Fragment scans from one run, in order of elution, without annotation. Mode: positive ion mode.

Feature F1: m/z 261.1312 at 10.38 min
strong (>30%): 261.131
medium (5-30%): 45.056 115.926 115.967 122.160 176.846 181.993 211.110 217.986 221.124 225.030 225.960 253.082 259.118

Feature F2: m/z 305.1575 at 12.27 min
strong (>30%): 305.157
medium (5-30%): 107.856 112.087 118.970 141.129 193.080 200.972 221.213 228.886 272.959 281.914 297.972 302.264 303.271

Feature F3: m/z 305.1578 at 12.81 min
strong (>30%): 305.157
medium (5-30%): 141.077 158.105 211.990 214.985 223.921 247.209 252.209 263.896 264.902 265.899 268.913 297.927 302.922

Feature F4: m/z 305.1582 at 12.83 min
strong (>30%): 305.156
medium (5-30%): 184.883 201.938 215.271 217.975 219.084 236.941 252.981 262.864 279.921 280.873 281.101 295.154 303.147

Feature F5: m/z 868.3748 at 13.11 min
strong (>30%): 453.167
medium (5-30%): 311.258 312.252 452.272 453.281 454.170 455.170 456.161
weak (<5%): 157.081 279.183 281.131 377.399 453.987 639.976

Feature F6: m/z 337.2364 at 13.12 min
strong (>30%): 337.236
medium (5-30%): 239.163
weak (<5%): 127.034 144.174 170.052 176.912 199.066 226.211 236.142 240.172 290.207 303.227 332.352 333.132

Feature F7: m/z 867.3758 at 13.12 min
strong (>30%): 453.167 454.171
medium (5-30%): 197.785 238.789 298.876 360.820 437.186 448.288 452.276 454.096 455.171 455.451 488.836 503.774

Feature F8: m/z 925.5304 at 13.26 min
strong (>30%): 431.219 474.259 475.267 922.006 923.012
medium (5-30%): 145.998 413.211 432.218 441.384 677.987 688.211 789.991 924.027 925.530

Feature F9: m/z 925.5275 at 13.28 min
strong (>30%): 431.217 474.257 475.259 922.014
medium (5-30%): 354.123 413.207 432.224 474.349 572.700 604.331 789.995 850.675 923.007 924.013

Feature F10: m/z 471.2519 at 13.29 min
strong (>30%): 195.004 311.254 413.205 431.216
medium (5-30%): 146.006 173.076 312.261 320.743 353.299 415.369 431.955 440.727 447.234 449.723

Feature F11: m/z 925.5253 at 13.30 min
strong (>30%): 474.258 922.009 923.005
medium (5-30%): 239.968 296.242 413.926 431.216 475.261 476.254 497.246 573.676 677.971 789.987 924.011

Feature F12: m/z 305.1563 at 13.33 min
strong (>30%): 303.144 305.158
medium (5-30%): 144.817 190.876 203.033 219.989 220.893 239.156 243.160 245.900 262.032 265.912 288.095 299.891

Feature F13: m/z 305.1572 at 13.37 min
strong (>30%): 305.159
medium (5-30%): 95.074 149.059 187.030 201.878 209.882 239.165 259.189 261.038 262.845 263.893 264.898 275.157 302.912

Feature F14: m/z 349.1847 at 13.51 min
strong (>30%): 349.182
medium (5-30%): 123.080 158.085 203.113 281.906 296.065 324.909 332.995 342.162 347.146 347.183

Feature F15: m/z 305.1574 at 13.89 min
strong (>30%): 305.158
medium (5-30%): 202.912 233.991 245.895
weak (<5%): 178.900 202.940 204.861 225.909 240.172 259.128 263.906 264.898 281.910 284.123

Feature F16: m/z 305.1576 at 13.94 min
strong (>30%): 305.156
medium (5-30%): 303.139
weak (<5%): 107.087 158.057 162.918 189.162 212.921 241.151 248.164 250.900 263.138 265.851 289.035 296.753

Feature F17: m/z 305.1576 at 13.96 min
strong (>30%): 305.156
medium (5-30%): 99.054 123.122 134.097 161.135 165.095 165.113 166.140 203.193 271.979 273.982 281.896 285.100 303.141

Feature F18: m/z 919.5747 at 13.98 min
strong (>30%): 244.840 283.024 313.280 314.271 325.267 405.246 449.179 453.958 454.292 466.290 469.287 657.546 658.545 917.614

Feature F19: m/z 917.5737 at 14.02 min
strong (>30%): 657.545 658.542 789.994 917.577
medium (5-30%): 120.969 185.040 283.020 360.930 467.310 468.300 498.259 556.850 659.557 879.245

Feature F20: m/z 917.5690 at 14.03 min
strong (>30%): 657.540 917.571
medium (5-30%): 283.019 313.284 423.440 510.259 545.938 658.553 677.975 706.020 733.593 789.982 822.134 859.073

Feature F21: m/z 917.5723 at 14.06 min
strong (>30%): 134.880 185.047 283.012 337.221 417.131 657.539 658.540 677.978 678.990 708.189 804.209 842.776 867.686 869.833

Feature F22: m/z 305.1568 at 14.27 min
strong (>30%): 305.157
medium (5-30%): 142.882 149.105 190.877 247.053 257.034 280.858 281.930 282.863 286.924
weak (<5%): 145.098

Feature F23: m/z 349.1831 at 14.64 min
strong (>30%): 349.183
medium (5-30%): 215.149 220.879 231.078 273.144 281.906 307.976 324.109 325.868 326.892 339.245 347.093 347.171 347.261

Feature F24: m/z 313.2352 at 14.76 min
strong (>30%): 313.234
medium (5-30%): 69.891 133.079 171.004 192.862 193.191 234.894 249.892 271.166 275.128 282.134

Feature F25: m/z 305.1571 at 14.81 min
strong (>30%): 305.155
medium (5-30%): 121.107 124.166 201.073 203.945 206.068 226.289 245.113 266.133 277.270
weak (<5%): 162.907 176.103 263.129 302.918

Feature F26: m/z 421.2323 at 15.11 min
strong (>30%): 421.230
medium (5-30%): 149.022 203.016 203.052 204.053 257.180 269.880 275.011 321.144 372.904 388.228 418.734 419.180 419.243

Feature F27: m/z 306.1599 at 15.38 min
strong (>30%): 130.040 147.090 149.025 214.017 223.151 303.189 304.030 304.303 306.158
medium (5-30%): 219.978 263.875 273.710

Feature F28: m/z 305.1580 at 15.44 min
strong (>30%): 305.159
medium (5-30%): 59.085 91.056 118.955 121.030 149.024 163.007 167.034 197.002 227.882
weak (<5%): 121.923 187.063 264.060 303.144

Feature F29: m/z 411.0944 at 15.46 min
strong (>30%): 411.095
medium (5-30%): 224.759 260.221 294.734 297.264 343.219 371.171 408.317 409.190
weak (<5%): 163.073 289.140 343.134 344.234 359.253

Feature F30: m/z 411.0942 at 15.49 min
strong (>30%): 411.093
weak (<5%): 225.924 227.942 229.172 282.127 309.182 310.208 321.673 334.703 349.226 357.814 370.893 394.307 409.238

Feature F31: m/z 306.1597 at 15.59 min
strong (>30%): 48.045 149.021 154.022 156.993 164.166 219.993 222.963 237.021 249.838 277.937 292.064 296.040 304.299 306.160

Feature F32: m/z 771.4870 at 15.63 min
strong (>30%): 771.487
medium (5-30%): 331.015 337.137 485.152 495.283 497.140 499.891 585.122 600.853 626.515 634.862 702.877 759.523 768.529

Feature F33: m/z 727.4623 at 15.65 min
strong (>30%): 727.463
medium (5-30%): 226.946 294.943 375.207 388.833 450.534 464.248 527.879 581.296 598.095 606.986 683.812 702.175 715.065

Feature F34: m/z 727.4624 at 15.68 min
strong (>30%): 727.460
medium (5-30%): 226.956 263.232 265.984 306.260 362.009 372.966 407.855 436.139 455.150 560.864 627.112 662.978 717.542

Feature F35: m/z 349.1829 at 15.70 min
strong (>30%): 349.181
medium (5-30%): 67.953 76.874 191.146 208.070 221.959 250.190 286.866 287.038 289.255 303.178 307.002 347.247

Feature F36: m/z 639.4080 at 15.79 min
strong (>30%): 639.409
weak (<5%): 160.113 288.159 297.189 335.115 376.190 455.715 493.402 504.257 513.294 549.604 554.299 567.335 637.301

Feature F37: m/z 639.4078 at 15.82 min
strong (>30%): 639.407
weak (<5%): 261.034 261.083 269.217 361.274 391.196 419.227 497.372 533.279 539.830 569.085 570.311 592.016 635.413

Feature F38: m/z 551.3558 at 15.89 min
strong (>30%): 551.355
weak (<5%): 127.037 155.104 172.067 180.993 183.093 215.088 243.126 338.285 358.054 366.780 465.315 509.957 549.496

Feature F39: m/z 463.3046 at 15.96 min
strong (>30%): 463.301
medium (5-30%): 156.073 188.067 337.161 377.189 400.233
weak (<5%): 130.963 168.021 233.027 261.308 262.026 393.224 460.340 461.318

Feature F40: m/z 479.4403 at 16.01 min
strong (>30%): 461.428 479.434
medium (5-30%): 125.106 247.109 317.280 321.314 346.916 421.359 422.353 423.383 462.432 463.434 477.201 477.410

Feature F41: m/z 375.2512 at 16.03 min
strong (>30%): 375.251
medium (5-30%): 226.972 235.122 246.143 373.166
weak (<5%): 208.935 234.174 269.246 288.088

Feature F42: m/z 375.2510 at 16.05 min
strong (>30%): 375.251
medium (5-30%): 228.080 293.314 364.254 373.170
weak (<5%): 226.223 228.913 320.351 331.275 332.236

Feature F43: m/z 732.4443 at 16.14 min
strong (>30%): 249.151 732.442
medium (5-30%): 113.054 123.904 213.134 221.151 231.144 294.285 566.885 573.409 591.421 592.420 714.433 715.440

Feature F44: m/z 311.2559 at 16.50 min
strong (>30%): 309.202 311.256
medium (5-30%): 109.107 172.111 176.848 186.148 249.926 284.303 285.281 287.301 309.128

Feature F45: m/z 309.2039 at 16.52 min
strong (>30%): 309.202
medium (5-30%): 140.959 161.115 221.146 307.158
weak (<5%): 111.113 149.022 224.192 234.817 249.259 254.913 271.153 284.298 306.157

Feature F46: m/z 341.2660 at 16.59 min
strong (>30%): 341.265
medium (5-30%): 163.076 165.139 167.042 183.077 184.110 201.873 224.156 245.248 282.331 302.275 317.135 321.695

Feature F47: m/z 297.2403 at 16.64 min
strong (>30%): 297.240
medium (5-30%): 66.969 101.059 162.104 172.974 184.887 193.963 223.174 239.159 239.183 257.250 263.161 279.229 287.724

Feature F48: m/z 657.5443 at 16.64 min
strong (>30%): 657.545
medium (5-30%): 209.903 226.963 345.232 365.170 366.903 383.249 435.342 456.846 460.546 492.191 581.502 653.918 655.064

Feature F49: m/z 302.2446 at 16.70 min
strong (>30%): 83.081 90.898 206.929 227.891 242.231 273.696 283.168 288.055 300.285

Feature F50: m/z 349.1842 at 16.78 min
strong (>30%): 349.183
medium (5-30%): 287.011 307.934
weak (<5%): 191.768 203.141 216.930 261.140 265.053 282.769 306.155 317.103 327.932 333.183 347.212

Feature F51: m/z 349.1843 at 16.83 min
strong (>30%): 349.185
medium (5-30%): 105.066 216.072 224.133 291.739 321.738
weak (<5%): 109.098 224.196 260.004 273.898

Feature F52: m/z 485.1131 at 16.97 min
strong (>30%): 485.112
medium (5-30%): 149.141 359.140 385.199 438.145 438.186 441.296 449.183 482.286 482.786 483.255 483.295 483.441
weak (<5%): 429.482

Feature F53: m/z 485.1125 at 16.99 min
strong (>30%): 485.113
weak (<5%): 191.072 226.945 322.320 337.264 356.046 357.353 393.663 436.093 442.309 445.377 456.042 482.778 482.809

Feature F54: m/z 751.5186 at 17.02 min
strong (>30%): 751.523
medium (5-30%): 148.035 158.966 226.947 306.895 323.916 455.316 629.472 632.302 647.846 680.610 714.805 747.622 749.991

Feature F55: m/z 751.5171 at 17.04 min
strong (>30%): 751.518
medium (5-30%): 226.942 240.176 243.936 371.162 395.154 429.408 462.239 490.859 559.376 585.296 589.274 591.504 669.014

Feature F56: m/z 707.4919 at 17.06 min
strong (>30%): 707.489
medium (5-30%): 140.046 267.118 289.225 346.787 369.309 377.245 428.253 469.913 551.009 561.010 596.028 673.045 703.542

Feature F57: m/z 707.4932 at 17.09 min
strong (>30%): 707.494
medium (5-30%): 48.957 372.444 703.637
weak (<5%): 120.965 226.951 227.966 261.076 337.210 469.895 523.317 549.520 640.420 661.447

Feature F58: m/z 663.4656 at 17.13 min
strong (>30%): 663.466
medium (5-30%): 115.079 171.144 226.946 283.161 523.472 637.326 661.410 661.528
weak (<5%): 173.073 245.223 257.097 261.121 378.099

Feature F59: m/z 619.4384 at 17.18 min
strong (>30%): 619.436
medium (5-30%): 128.955 175.955 179.076 302.915 306.236 352.936 394.872 427.903 574.807 577.042 617.772 617.841
weak (<5%): 57.992

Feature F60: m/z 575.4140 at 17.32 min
strong (>30%): 575.413
weak (<5%): 173.082 286.012 327.209 341.849 437.179 459.001 496.715 497.602 501.129 515.971 530.187 571.158 573.402

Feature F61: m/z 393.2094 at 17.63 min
strong (>30%): 393.210
medium (5-30%): 120.982 177.010 232.068 260.042 267.984 296.219 349.044 352.903 371.825 390.251 390.408 391.297

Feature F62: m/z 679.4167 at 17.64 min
strong (>30%): 677.440 679.419
medium (5-30%): 181.036 194.973 247.218 395.248 402.232 450.153 537.490 538.489 563.194 645.350 652.997 675.587

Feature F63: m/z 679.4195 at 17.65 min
strong (>30%): 679.416
medium (5-30%): 552.491 677.411 677.455
weak (<5%): 97.105 293.215 300.968 337.140 367.246 421.341 509.279 538.680 548.345 624.941

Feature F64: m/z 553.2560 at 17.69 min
strong (>30%): 553.254
medium (5-30%): 157.063 226.951 301.230 419.194 420.144 420.193 439.792 460.473 473.833 537.497 550.990 551.358 551.399

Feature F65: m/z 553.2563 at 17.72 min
strong (>30%): 553.255
medium (5-30%): 55.996 122.097 405.306 417.941 419.179 433.293 487.118 487.359
weak (<5%): 197.016 440.928 443.657 505.231 550.624

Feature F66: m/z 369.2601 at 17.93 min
strong (>30%): 369.258
medium (5-30%): 55.074 203.871 237.223 249.178 254.875 295.746 295.870 311.205 313.122 336.286 355.075 367.191 367.227

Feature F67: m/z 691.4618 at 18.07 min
strong (>30%): 691.454
medium (5-30%): 109.096 128.953 163.145 268.248 325.275 392.862 549.484 550.496 551.508 620.436 624.398 688.488 689.518

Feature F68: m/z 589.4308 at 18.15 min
strong (>30%): 589.427
medium (5-30%): 173.077 175.135 184.883 188.101 217.106 259.105 294.201 303.147 319.141 319.254 454.980 550.164 587.401

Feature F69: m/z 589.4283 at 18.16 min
strong (>30%): 173.076 589.426
medium (5-30%): 134.989 155.096 452.898 455.324 512.343 514.358 540.349 545.482 559.747 566.046 587.371 587.599

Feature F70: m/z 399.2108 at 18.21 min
strong (>30%): 399.209
medium (5-30%): 171.970 197.097 260.298 349.069 397.372
weak (<5%): 158.959 243.067 266.289 284.096 329.213 343.204 381.322 397.325

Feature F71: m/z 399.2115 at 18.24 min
strong (>30%): 399.210
medium (5-30%): 326.788
weak (<5%): 113.043 129.983 151.085 176.846 189.918 283.258 299.685 317.206 352.077 361.301 375.951 396.864

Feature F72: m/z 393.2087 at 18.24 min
strong (>30%): 393.210
medium (5-30%): 122.943 133.113 149.032 150.123 238.961 301.072 309.974 324.077 355.183 365.284 376.217 390.101 391.205

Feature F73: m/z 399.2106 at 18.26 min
strong (>30%): 399.211
medium (5-30%): 168.101 292.977 321.738 330.775 396.238 397.296
weak (<5%): 122.055 190.901 226.951 299.272 330.231 332.225 343.263

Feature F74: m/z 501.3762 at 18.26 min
strong (>30%): 501.374
medium (5-30%): 123.093 138.972 199.069 226.953 231.017 298.873 345.147 362.926 412.082 464.200 499.252 499.356
weak (<5%): 463.193

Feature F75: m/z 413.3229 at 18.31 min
strong (>30%): 413.322
medium (5-30%): 224.026 371.172 395.965
weak (<5%): 112.150 126.862 213.014 250.963 280.988 323.164 397.285 408.253 411.226 411.258

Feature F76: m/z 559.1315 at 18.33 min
strong (>30%): 559.133
medium (5-30%): 173.079 551.355 555.897 556.953 557.308
weak (<5%): 270.080 307.243 403.909 443.850 454.148 505.813 546.100 555.372

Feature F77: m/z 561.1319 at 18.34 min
strong (>30%): 559.130 559.382
medium (5-30%): 559.504 561.132
weak (<5%): 155.039 261.121 268.907 322.978 359.857 485.871 492.213 495.021 558.361 559.193

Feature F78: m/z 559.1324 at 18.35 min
strong (>30%): 559.130
weak (<5%): 200.120 233.273 266.991 314.041 359.336 373.099 375.141 400.775 426.130 501.404 508.134 554.471 555.853

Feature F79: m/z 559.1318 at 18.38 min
strong (>30%): 559.130
weak (<5%): 147.992 164.988 220.042 235.113 245.036 305.140 387.691 442.543 462.739 513.365 545.082 557.351 557.403

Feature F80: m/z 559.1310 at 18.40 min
strong (>30%): 559.126
medium (5-30%): 185.076 217.103 255.104 313.201 319.308 373.124 450.382 525.819 526.810 550.435 555.217 555.870 556.828

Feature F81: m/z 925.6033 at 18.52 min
strong (>30%): 922.010 923.013 925.607
medium (5-30%): 208.107 261.132 276.929 321.929 407.497 665.234 677.989 788.533 789.989 851.732 924.018

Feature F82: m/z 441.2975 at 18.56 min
strong (>30%): 441.298
medium (5-30%): 132.911 265.965 311.957 315.150 371.166 377.322 387.218 430.117 438.229 438.427 439.235 439.284 439.337

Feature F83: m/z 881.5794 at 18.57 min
strong (>30%): 217.105 881.584
medium (5-30%): 78.908 181.911 184.894 218.110 226.963 231.214 326.022 421.247 433.293 609.569 685.432 843.066

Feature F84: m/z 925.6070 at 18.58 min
strong (>30%): 922.013 922.998 925.613
medium (5-30%): 157.858 181.951 261.135 262.139 267.958 349.189 427.319 685.619 732.936 789.962 789.997

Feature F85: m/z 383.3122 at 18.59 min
strong (>30%): 383.311
medium (5-30%): 137.124 162.947 181.833 201.929 217.077 281.756 297.845 328.196 337.177 353.169 367.327 381.043 381.294

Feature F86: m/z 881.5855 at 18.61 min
strong (>30%): 217.105 881.588
medium (5-30%): 217.153 218.106 303.862 349.256 443.008 449.419 484.854 493.398 496.360 786.948 817.893 879.792

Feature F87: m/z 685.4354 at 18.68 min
strong (>30%): 685.436
medium (5-30%): 178.119 218.896 221.172 250.172 265.139 266.170 297.278 298.171 301.212 311.300 339.293 370.748 516.215

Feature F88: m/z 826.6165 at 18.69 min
strong (>30%): 221.173 250.180 266.171 408.307 441.297 442.305 443.202
medium (5-30%): 136.076 220.163 222.180 236.161 251.183 362.300 409.310

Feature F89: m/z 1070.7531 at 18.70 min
strong (>30%): 408.312 685.438 686.440
medium (5-30%): 176.158 221.176 222.178 236.165 250.176 267.178 301.209 409.308 687.451 687.479 1070.759

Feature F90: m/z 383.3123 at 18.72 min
strong (>30%): 383.315
medium (5-30%): 107.085 121.068 142.169 173.131 218.151 269.145 292.092 301.216 306.167 311.093 320.861 381.249 381.292

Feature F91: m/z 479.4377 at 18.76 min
strong (>30%): 321.323 461.426 479.436
medium (5-30%): 133.085 139.110 217.112 226.148 229.145 322.326 409.460 421.363 439.091 441.296 462.436

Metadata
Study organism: Microbial and fungal isolates from lichen
MS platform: maXis
Material: agar culture extract
Study: Lichen isolates
Accession: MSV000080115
